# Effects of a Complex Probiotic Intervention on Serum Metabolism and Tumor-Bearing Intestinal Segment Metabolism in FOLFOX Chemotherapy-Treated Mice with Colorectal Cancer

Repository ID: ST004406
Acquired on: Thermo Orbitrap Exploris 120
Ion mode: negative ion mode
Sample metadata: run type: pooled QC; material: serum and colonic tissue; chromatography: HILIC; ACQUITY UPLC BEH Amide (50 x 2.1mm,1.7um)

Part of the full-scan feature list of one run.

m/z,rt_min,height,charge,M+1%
360.158,1.78,2.1e5,-,-
991.607,1.78,1.8e5,-,-
114.056,1.78,1.7e5,-,-
725.397,1.79,2.0e6,1,38
909.546,1.79,1.9e6,1,57
525.292,1.79,1.7e6,-,-
544.300,1.79,1.5e6,1,31
560.273,1.79,1.0e6,1,25
73.029,1.79,7.2e5,-,-
653.340,1.79,6.3e5,-,-
983.642,1.79,5.2e5,1,59
949.600,1.79,5.0e5,-,-
640.344,1.79,4.7e5,-,-
423.153,1.79,4.5e5,-,-
843.537,1.79,2.8e5,-,-
104.034,1.79,2.5e5,-,-
434.237,1.79,2.4e5,-,-
666.360,1.79,1.9e5,-,-
166.062,1.79,1.9e5,-,-
328.235,1.79,1.7e5,-,-
119.016,1.79,1.6e5,-,-
98.395,1.80,1.9e6,-,-
993.619,1.80,9.7e5,-,-
98.506,1.80,9.0e5,-,-
963.578,1.80,5.8e5,-,-
562.221,1.80,5.8e5,1,28
275.022,1.80,5.5e5,-,-
981.627,1.80,5.1e5,1,59
111.947,1.80,5.0e5,-,-
693.380,1.80,4.6e5,-,-
392.118,1.80,4.5e5,-,-
987.581,1.80,4.3e5,-,-
947.582,1.80,4.3e5,-,-
581.320,1.80,3.8e5,-,-
536.334,1.80,3.7e5,-,-
98.171,1.80,3.5e5,-,-
243.134,1.80,3.5e5,-,-
484.280,1.80,2.9e5,-,-
965.584,1.80,2.8e5,-,-
636.422,1.80,2.7e5,-,-
638.437,1.80,2.6e5,-,-
939.618,1.80,2.4e5,-,-
115.575,1.80,2.3e5,-,-
854.495,1.80,2.2e5,-,-
149.996,1.80,1.9e5,-,-
174.022,1.80,1.8e5,-,-
879.498,1.80,1.6e5,-,-
206.020,1.80,1.5e5,-,-
146.024,1.80,1.5e5,-,-
309.279,1.80,1.4e5,-,-
247.111,1.81,2.0e6,1,12
977.587,1.81,1.9e6,1,61
517.281,1.81,1.4e6,-,-
923.585,1.81,9.9e5,1,53
915.621,1.81,8.1e5,1,56
473.116,1.81,6.4e5,-,-
871.527,1.81,5.6e5,-,-
134.047,1.81,5.1e5,-,-
612.259,1.81,2.7e5,-,-
112.040,1.81,2.4e5,-,-
194.056,1.81,2.2e5,-,-
241.046,1.81,2.0e5,-,-
356.169,1.81,1.8e5,-,-
114.936,1.81,1.7e5,-,-
293.175,1.82,1.2e6,1,20
181.000,1.82,1.2e6,-,-
777.381,1.82,1.1e6,1,36
555.347,1.82,7.2e5,-,-
921.567,1.82,6.6e5,-,-
652.309,1.82,5.4e5,-,-
502.291,1.82,4.6e5,-,-
955.611,1.82,3.7e5,-,-
937.555,1.82,3.6e5,-,-
148.040,1.82,2.8e5,-,-
596.284,1.82,2.6e5,-,-
99.955,1.82,2.5e5,-,-
399.259,1.82,2.0e5,-,-
118.014,1.82,2.0e5,-,-
518.284,1.83,1.9e6,1,28
478.292,1.83,1.7e6,-,-
448.281,1.83,1.6e6,1,19
616.345,1.83,1.6e6,1,24
897.570,1.83,1.5e6,1,57
534.257,1.83,9.9e5,-,-
109.040,1.83,6.4e5,-,-
190.017,1.83,6.1e5,-,-
627.323,1.83,4.4e5,-,-
931.613,1.83,4.0e5,1,70
856.505,1.83,3.8e5,-,-
855.498,1.83,3.6e5,-,-
95.280,1.83,3.5e5,-,-
458.264,1.83,3.5e5,-,-
421.192,1.83,2.7e5,-,-
494.240,1.83,2.5e5,-,-
92.726,1.83,2.1e5,-,-
308.001,1.83,2.0e5,-,-
156.066,1.83,1.9e5,-,-
358.197,1.83,1.9e5,-,-
209.045,1.83,1.8e5,-,-
236.104,1.83,1.7e5,-,-
158.988,1.83,1.7e5,-,-
838.557,1.84,1.6e6,1,42
699.381,1.84,1.6e6,1,31
321.050,1.84,1.1e6,-,-
608.391,1.84,9.4e5,1,28
193.001,1.84,9.2e5,-,-
196.001,1.84,8.7e5,-,-
152.995,1.84,7.1e5,-,-
205.028,1.84,6.4e5,-,-
895.552,1.84,6.2e5,-,-
488.089,1.84,6.2e5,-,-
808.509,1.84,6.1e5,1,42
985.658,1.84,5.7e5,1,63
832.508,1.84,5.4e5,-,-
536.206,1.84,4.6e5,-,-
510.318,1.84,3.7e5,-,-
962.560,1.84,3.5e5,-,-
1009.548,1.84,3.3e5,-,-
347.108,1.84,3.2e5,-,-
169.061,1.84,3.2e5,-,-
297.096,1.84,2.9e5,-,-
636.309,1.84,2.6e5,-,-
180.077,1.84,2.1e5,-,-
213.087,1.84,2.0e5,-,-
641.088,1.84,1.7e5,-,-
510.214,1.84,1.7e5,-,-
610.296,1.85,1.7e6,1,29
130.014,1.85,1.0e6,-,-
626.268,1.85,9.6e5,-,-
224.067,1.85,9.0e5,-,-
806.494,1.85,8.6e5,-,-
275.008,1.85,8.5e5,-,-
521.259,1.85,8.1e5,1,30
233.029,1.85,7.8e5,-,-
537.232,1.85,7.1e5,-,-
362.049,1.85,6.9e5,-,-
606.375,1.85,5.7e5,1,53
236.041,1.85,5.2e5,-,-
250.057,1.85,4.9e5,-,-
367.098,1.85,3.3e5,-,-
255.046,1.85,3.0e5,-,-
777.573,1.85,2.8e5,-,-
330.023,1.85,2.7e5,-,-
290.019,1.85,2.5e5,-,-
179.032,1.85,2.4e5,-,-
349.098,1.85,2.1e5,-,-
986.557,1.85,2.0e5,-,-
551.084,1.85,1.9e5,-,-
611.365,1.85,1.6e5,-,-
250.950,1.87,1.8e6,-,-
476.276,1.87,1.5e6,1,23
341.014,1.87,1.5e6,-,-
558.332,1.87,1.4e6,1,28
586.299,1.87,1.3e6,1,30
99.008,1.87,9.5e5,-,-
957.627,1.87,9.2e5,1,41
414.125,1.87,6.9e5,-,-
534.355,1.87,6.1e5,-,-
261.090,1.87,5.4e5,-,-
782.496,1.87,4.9e5,-,-
1037.642,1.87,4.4e5,-,-
436.250,1.87,4.0e5,-,-
779.589,1.87,3.9e5,-,-
624.385,1.87,3.4e5,-,-
119.034,1.87,3.2e5,-,-
268.030,1.87,2.8e5,-,-
324.086,1.87,2.2e5,-,-
215.018,1.87,2.1e5,-,-
115.998,1.87,1.8e5,-,-
276.036,1.87,1.7e5,-,-
100.004,1.88,1.5e6,-,-
583.335,1.88,1.3e6,-,-
556.318,1.88,5.6e5,-,-
508.339,1.88,4.5e5,-,-
831.499,1.88,3.6e5,-,-
784.509,1.88,3.5e5,-,-
158.082,1.88,3.2e5,-,-
680.351,1.88,2.5e5,-,-
251.976,1.88,2.2e5,-,-
350.057,1.88,2.0e5,-,-
272.070,1.88,1.9e5,-,-
325.105,1.89,1.9e6,1,9
646.356,1.89,1.8e6,1,30
432.222,1.89,1.7e6,1,23
441.087,1.89,1.4e6,1,17
560.283,1.89,8.6e5,-,-
457.061,1.89,8.1e5,-,-
349.075,1.89,8.1e5,-,-
807.499,1.89,6.3e5,-,-
365.049,1.89,5.5e5,-,-
760.509,1.89,3.6e5,-,-
658.356,1.89,3.5e5,-,-
72.993,1.89,3.0e5,-,-
788.418,1.90,1.8e6,1,43
506.323,1.90,1.7e6,1,30
687.184,1.90,1.6e6,-,-
557.134,1.90,1.5e6,1,24
352.123,1.90,1.3e6,1,19
281.050,1.90,1.3e6,-,-
578.344,1.90,1.2e6,-,-
263.039,1.90,9.3e5,-,-
730.377,1.90,8.9e5,1,40
280.066,1.90,6.8e5,-,-
241.057,1.90,6.1e5,-,-
972.442,1.90,4.5e5,-,-
774.400,1.90,4.0e5,-,-
786.403,1.90,3.8e5,-,-
282.082,1.90,3.5e5,-,-
637.308,1.90,3.3e5,-,-
593.355,1.90,3.0e5,-,-
188.056,1.90,2.9e5,-,-
636.103,1.90,2.8e5,-,-
223.038,1.90,2.8e5,-,-
530.172,1.90,2.8e5,-,-
494.323,1.90,2.4e5,-,-
620.130,1.90,2.4e5,-,-
241.046,1.90,1.8e5,-,-
303.049,1.91,1.7e6,1,9
571.129,1.91,1.5e6,1,31
573.105,1.91,1.1e6,-,-
1071.313,1.91,8.5e5,-,-
235.108,1.91,8.5e5,-,-
504.308,1.91,8.3e5,-,-
825.215,1.91,6.6e5,-,-
798.379,1.91,5.4e5,-,-
841.188,1.91,4.4e5,-,-
366.104,1.91,3.1e5,-,-
360.112,1.91,1.9e5,-,-
297.242,1.91,1.9e5,-,-
415.305,1.91,1.7e5,-,-
852.434,1.92,1.8e6,1,46
825.398,1.92,1.2e6,1,47
975.637,1.92,1.0e6,-,-
608.354,1.92,7.0e5,-,-
530.300,1.92,6.7e5,1,27
1093.479,1.92,5.1e5,-,-
115.021,1.92,4.4e5,-,-
874.416,1.92,3.0e5,-,-
300.191,1.92,2.8e5,-,-
469.104,1.92,2.7e5,-,-
502.291,1.92,2.5e5,-,-
84.712,1.92,2.5e5,-,-
293.149,1.92,2.4e5,-,-
712.341,1.92,2.4e5,-,-
630.325,1.93,1.5e6,1,31
582.339,1.93,1.2e6,-,-
1042.520,1.93,1.2e6,1,46
1014.451,1.93,1.1e6,1,42
221.011,1.93,9.0e5,-,-
864.471,1.93,8.5e5,1,46
672.334,1.93,6.4e5,-,-
987.675,1.93,5.7e5,-,-
973.623,1.93,5.0e5,-,-
658.392,1.93,4.6e5,-,-
189.055,1.93,3.9e5,-,-
307.033,1.93,3.8e5,-,-
760.387,1.93,3.6e5,-,-
277.023,1.93,3.5e5,-,-
770.369,1.93,2.9e5,-,-
83.155,1.93,2.9e5,-,-
352.088,1.93,2.6e5,-,-
290.059,1.93,2.5e5,-,-
608.295,1.93,2.0e5,-,-
265.118,1.94,1.7e6,1,13
569.355,1.94,1.7e6,-,-
217.011,1.94,1.6e6,-,-
395.059,1.94,1.3e6,1,21
552.329,1.94,9.5e5,-,-
390.168,1.94,8.8e5,-,-
837.435,1.94,7.5e5,-,-
453.164,1.94,7.5e5,-,-
492.344,1.94,6.4e5,-,-
542.337,1.94,6.0e5,-,-
291.056,1.94,4.4e5,-,-
592.320,1.94,4.0e5,-,-
494.360,1.94,3.8e5,-,-
743.408,1.94,3.6e5,-,-
670.318,1.94,3.4e5,-,-
810.416,1.94,3.0e5,-,-
261.045,1.94,2.9e5,-,-
543.303,1.94,2.9e5,-,-
768.355,1.94,2.8e5,-,-
565.286,1.94,2.4e5,-,-
227.066,1.94,2.0e5,-,-
402.042,1.94,1.9e5,-,-
791.591,1.94,1.6e5,-,-
215.139,1.95,1.5e6,-,-
564.365,1.95,1.3e6,1,31
466.292,1.95,1.1e6,-,-
594.375,1.95,1.1e6,-,-
988.436,1.95,4.1e5,-,-
273.127,1.95,4.1e5,-,-
346.063,1.95,3.9e5,-,-
744.356,1.95,3.6e5,-,-
541.287,1.95,2.7e5,-,-
438.124,1.95,2.6e5,-,-
487.235,1.95,2.4e5,-,-
748.425,1.96,1.8e6,1,38
145.050,1.96,1.3e6,-,-
811.420,1.96,7.4e5,1,43
604.309,1.96,6.0e5,-,-
293.113,1.96,5.9e5,-,-
241.092,1.96,5.5e5,-,-
490.329,1.96,4.8e5,-,-
552.365,1.96,4.5e5,-,-
564.290,1.96,3.9e5,-,-
261.054,1.96,3.4e5,-,-
632.377,1.96,3.1e5,-,-
275.057,1.96,2.0e5,-,-
313.118,1.96,1.5e5,-,-
171.027,1.98,1.2e6,-,-
734.407,1.98,8.3e5,-,-
616.346,1.98,6.8e5,1,43
526.313,1.98,6.8e5,-,-
917.594,1.98,5.5e5,-,-
516.321,1.98,5.4e5,-,-
933.629,1.98,4.8e5,-,-
515.270,1.98,3.8e5,-,-
377.195,1.98,3.6e5,-,-
1000.474,1.98,2.9e5,-,-
553.228,1.98,2.5e5,-,-
212.082,1.98,2.4e5,-,-
746.410,1.98,2.3e5,-,-
294.178,1.98,2.2e5,-,-
219.175,1.98,1.8e5,-,-
568.360,1.99,1.5e6,-,-
527.308,1.99,9.6e5,1,20
576.326,1.99,5.5e5,-,-
541.325,1.99,5.4e5,-,-
556.359,1.99,5.1e5,-,-
565.264,1.99,3.8e5,-,-
592.299,1.99,3.8e5,-,-
210.037,1.99,3.1e5,-,-
656.338,1.99,3.0e5,-,-
718.341,1.99,2.5e5,-,-
546.316,1.99,2.3e5,-,-
211.081,1.99,2.2e5,-,-
346.044,1.99,1.8e5,-,-
526.349,2.00,1.3e6,1,22
549.290,2.00,6.6e5,-,-
330.202,2.00,5.9e5,1,19
450.296,2.00,4.9e5,-,-
393.198,2.00,3.8e5,-,-
529.324,2.00,3.3e5,-,-
353.054,2.00,3.0e5,-,-
380.141,2.00,2.2e5,-,-
231.035,2.00,1.7e5,-,-
133.031,2.00,1.4e5,-,-
706.377,2.01,2.0e6,1,36
106.041,2.01,4.8e5,-,-
590.330,2.01,4.5e5,-,-
903.618,2.01,3.6e5,-,-
566.286,2.01,3.4e5,-,-
350.058,2.01,1.5e5,-,-
720.392,2.01,1.5e5,-,-
283.081,2.02,1.2e6,-,-
523.275,2.02,1.0e6,1,30
501.293,2.02,8.7e5,-,-
539.249,2.02,7.9e5,-,-
240.098,2.02,7.4e5,1,13
542.345,2.02,6.9e5,-,-
303.093,2.02,5.9e5,-,-
515.308,2.02,5.7e5,-,-
392.032,2.02,5.2e5,-,-
520.300,2.02,4.4e5,-,-
247.013,2.02,4.4e5,-,-
171.040,2.02,3.0e5,-,-
536.274,2.02,2.7e5,-,-
259.129,2.02,2.7e5,-,-
485.089,2.02,1.8e5,-,-
560.273,2.02,1.7e5,-,-
551.085,2.02,1.7e5,-,-
424.245,2.02,1.6e5,-,-
325.201,2.02,1.4e5,-,-
155.009,2.03,1.9e6,1,6
111.020,2.03,1.2e6,-,-
424.282,2.03,9.4e5,-,-
134.894,2.03,8.7e5,-,-
174.001,2.03,3.3e5,-,-
497.310,2.03,3.2e5,1,38
136.891,2.03,2.7e5,-,-
325.031,2.03,2.2e5,-,-
389.289,2.03,2.2e5,-,-
196.047,2.03,2.1e5,-,-
347.035,2.03,1.5e5,-,-
156.990,2.04,1.5e6,-,-
239.987,2.04,2.7e5,-,-
235.973,2.04,2.2e5,-,-
171.014,2.04,2.0e5,-,-
418.109,2.04,1.9e5,-,-
188.035,2.04,1.8e5,-,-
158.061,2.04,1.7e5,-,-
234.975,2.04,1.4e5,-,-
352.050,2.05,1.1e6,-,-
217.002,2.05,1.1e6,1,9
201.025,2.05,7.8e5,1,12
368.023,2.05,7.5e5,-,-
349.075,2.05,6.0e5,1,17
109.040,2.05,5.8e5,-,-
111.008,2.05,1.7e5,-,-
